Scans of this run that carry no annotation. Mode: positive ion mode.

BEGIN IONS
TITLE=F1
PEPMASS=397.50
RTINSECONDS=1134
55.0545 189
57.0701 245
59.0606 999
69.0699 314
79.0590 207
89.0657 710
96.0851 270
114.0913 558
133.0858 659
177.1120 250
195.1226 318
239.1487 463
283.1748 557
322.2484 183
END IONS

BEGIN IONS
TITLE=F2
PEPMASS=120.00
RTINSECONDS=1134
55.0545 340
58.0290 359
58.0654 488
59.0494 999
59.0732 376
60.0446 183
65.0387 333
67.0543 212
69.0699 229
79.0590 225
91.0594 212
98.9875 271
100.0790 830
118.0862 275
END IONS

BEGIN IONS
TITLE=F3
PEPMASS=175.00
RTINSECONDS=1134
55.0545 544
62.9292 699
63.0231 438
64.9273 334
65.0387 774
83.0930 731
95.0534 343
100.1154 332
121.0284 534
135.0439 412
138.9926 888
140.9908 403
149.0233 999
163.0388 678
END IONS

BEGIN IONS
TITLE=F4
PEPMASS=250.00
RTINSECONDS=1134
55.0545 566
57.0701 671
59.0606 500
65.0387 444
69.0699 538
71.0856 375
81.0772 434
83.0930 549
91.0594 390
95.0898 518
97.1045 464
114.0913 363
149.0233 999
227.1752 415
END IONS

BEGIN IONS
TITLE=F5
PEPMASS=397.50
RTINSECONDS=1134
57.0701 267
59.0606 999
69.0699 332
79.0590 222
89.0657 708
96.0851 293
114.0913 601
133.0859 691
149.0233 206
177.1121 281
195.1227 373
239.1487 595
283.1749 651
322.2486 229
END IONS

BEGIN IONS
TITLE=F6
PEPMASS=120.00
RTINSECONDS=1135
55.0545 413
58.0290 378
58.0653 642
59.0493 999
59.0732 429
62.9292 271
65.0387 322
67.0543 257
69.0699 222
79.0590 248
91.0594 237
98.9875 253
100.0790 920
118.0862 322
END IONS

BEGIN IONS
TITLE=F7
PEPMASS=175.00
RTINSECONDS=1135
55.0545 542
62.9292 628
63.0231 449
65.0387 784
83.0930 758
95.0534 316
100.1154 340
121.0284 542
121.0395 322
135.0439 417
138.9926 961
140.9908 408
149.0233 999
163.0388 677
END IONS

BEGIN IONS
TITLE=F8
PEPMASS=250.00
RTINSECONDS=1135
55.0545 572
57.0701 682
59.0606 535
65.0387 498
67.0543 371
69.0699 550
71.0855 361
81.0772 477
83.0930 503
91.0594 438
95.0898 456
97.1045 382
149.0233 999
227.1752 388
END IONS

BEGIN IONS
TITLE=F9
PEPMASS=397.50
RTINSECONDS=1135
55.0545 243
57.0701 302
59.0606 999
69.0699 380
79.0590 250
89.0657 692
96.0851 309
114.0913 650
133.0858 629
177.1121 245
195.1227 335
239.1487 515
283.1748 573
322.2485 210
END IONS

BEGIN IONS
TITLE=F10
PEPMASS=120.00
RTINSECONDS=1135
55.0545 391
58.0290 407
58.0654 643
59.0494 999
59.0732 410
62.9292 263
65.0387 346
67.0543 203
69.0699 220
79.0590 225
91.0594 217
98.9875 250
100.0790 852
118.0862 303
END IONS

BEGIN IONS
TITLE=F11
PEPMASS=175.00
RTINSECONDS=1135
55.0545 612
62.9292 993
63.0231 475
64.9274 469
65.0387 779
83.0930 758
95.0534 375
100.1154 362
121.0284 545
135.0440 436
138.9927 999
140.9909 411
149.0233 972
163.0389 676
END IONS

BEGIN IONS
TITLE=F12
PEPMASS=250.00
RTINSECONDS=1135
55.0545 501
57.0701 582
59.0606 482
65.0387 483
67.0543 349
69.0700 437
71.0856 333
81.0772 418
83.0930 410
91.0594 388
95.0898 441
97.1045 355
149.0233 999
227.1752 395
END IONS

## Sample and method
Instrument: Q Exactive HF-X
Run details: extract: water (water-soluble organic compounds); run type: standard; material: retention time index standard mix
Study: MCOH LC-Orbitrap HRMS ESI+ WSOC Dataset
